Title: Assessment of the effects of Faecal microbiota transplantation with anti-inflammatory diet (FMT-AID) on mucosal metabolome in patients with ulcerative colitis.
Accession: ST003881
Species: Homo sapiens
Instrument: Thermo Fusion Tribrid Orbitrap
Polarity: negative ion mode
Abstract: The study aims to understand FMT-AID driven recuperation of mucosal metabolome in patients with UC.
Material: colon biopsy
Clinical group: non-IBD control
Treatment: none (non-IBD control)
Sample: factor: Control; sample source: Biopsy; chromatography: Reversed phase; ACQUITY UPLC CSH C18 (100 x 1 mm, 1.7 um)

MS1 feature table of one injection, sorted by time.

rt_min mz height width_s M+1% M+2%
3.89 267.0220 1.2e4 11 - -
3.89 177.0768 1.2e4 25 - -
3.89 455.0104 9.0e3 9 - -
3.89 387.0324 8.9e3 7 - -
3.89 453.1257 6.9e3 11 - -
3.92 411.9961 1.2e5 12 9 -
3.92 557.1364 1.1e5 9 18 -
3.92 387.0230 7.5e4 12 - -
3.92 403.0485 7.1e4 16 12 -
3.92 468.1109 5.8e4 11 - -
3.92 385.0095 5.7e4 11 - -
3.92 365.0505 4.9e4 12 - -
3.92 441.0919 4.4e4 11 - -
3.92 357.1053 4.1e4 12 - -
3.92 313.0791 3.6e4 12 - -
3.92 630.1320 2.7e4 12 - -
3.92 325.0323 2.6e4 16 - -
3.92 465.0190 2.6e4 16 - -
3.92 405.1153 2.2e4 16 - -
3.92 343.0897 2.1e4 9 - -
3.92 479.9836 1.7e4 16 - -
3.92 66.7682 1.7e4 11 - -
3.92 352.0513 1.6e4 12 - -
3.92 351.0350 1.6e4 11 - -
3.92 503.0828 1.6e4 16 - -
3.92 415.0043 1.6e4 12 - -
3.92 417.9525 1.2e4 9 - -
3.92 471.0360 1.2e4 18 - -
3.92 566.1301 1.2e4 7 - -
3.92 443.0891 1.1e4 14 - -
3.92 448.9941 1.1e4 9 - -
3.92 409.9806 1.0e4 9 - -
3.92 523.0512 9.6e3 12 - -
3.92 327.0293 8.8e3 11 - -
3.92 379.0874 7.6e3 7 - -
3.92 533.0063 7.1e3 11 - -
3.95 328.0900 1.1e5 11 13 -
3.95 350.0719 1.0e5 12 13 -
3.95 550.1654 1.0e5 9 25 -
3.95 380.0520 6.1e4 12 19 -
3.95 313.0395 5.9e4 9 - -
3.95 267.0822 5.7e4 11 - -
3.95 366.9988 3.9e4 12 - -
3.95 399.1160 3.6e4 7 - -
3.95 596.1710 3.5e4 7 - -
3.95 572.1473 3.4e4 7 - -
3.95 614.1369 3.2e4 11 - -
3.95 283.0819 2.1e4 11 - -
3.95 267.0842 2.1e4 12 - -
3.95 461.9784 1.9e4 16 - -
3.95 412.0427 1.7e4 14 - -
3.95 427.0069 1.5e4 12 - -
3.95 482.1296 1.4e4 9 - -
3.95 267.0868 1.4e4 11 - -
3.95 406.9914 1.3e4 11 - -
3.95 450.0703 1.3e4 9 - -
3.95 390.0979 1.2e4 9 - -
3.95 66.7688 8.8e3 7 - -
3.95 181.0619 6.2e3 12 - -
3.98 548.1040 9.5e4 7 - -
3.98 547.1197 7.2e4 7 - -
3.98 235.0824 4.4e4 14 - -
3.98 318.0612 2.8e4 12 - -
3.98 345.0803 2.5e4 12 - -
3.98 199.0224 2.1e4 9 - -
3.98 87.0450 2.0e4 9 - -
3.98 443.0991 1.6e4 11 - -
3.98 418.0596 1.3e4 12 - -
3.98 347.0531 1.3e4 18 - -
3.98 444.0235 1.2e4 12 - -
3.98 402.0340 1.2e4 11 - -
3.98 649.0683 9.9e3 7 - -
3.98 197.0585 7.7e3 18 - -
4.01 70.0296 4.1e4 18 - -
4.01 414.0434 3.7e4 23 - -
4.01 259.9328 3.0e4 18 - -
4.01 321.0222 1.1e4 9 - -
4.01 268.1305 1.0e4 21 - -
4.01 211.0014 6.7e3 14 - -
4.04 294.0985 8.1e4 11 18 -
4.04 163.0611 6.6e4 11 - -
4.04 116.0174 3.8e4 20 - -
4.04 173.5384 3.5e4 20 - -
4.04 469.1013 2.3e4 9 - -
4.04 279.9568 1.3e4 23 - -
4.04 251.1038 1.3e4 20 - -
4.04 216.0878 1.3e4 48 - -
4.04 350.9353 7.8e3 9 - -
4.07 227.9949 8.4e4 18 - -
4.07 289.9655 1.9e4 16 - -
4.07 270.0733 1.3e4 11 - -
4.07 204.9566 9.1e3 64 - -
4.07 245.1144 8.6e3 18 - -
4.07 476.0139 8.6e3 11 - -
4.10 207.0775 7.8e4 9 - -
4.10 91.0131 4.1e4 39 - -
4.10 244.9851 3.8e4 21 - -
4.10 418.0922 3.3e4 12 - -
4.10 465.1741 1.8e4 16 - -
4.10 408.1527 1.4e4 20 - -
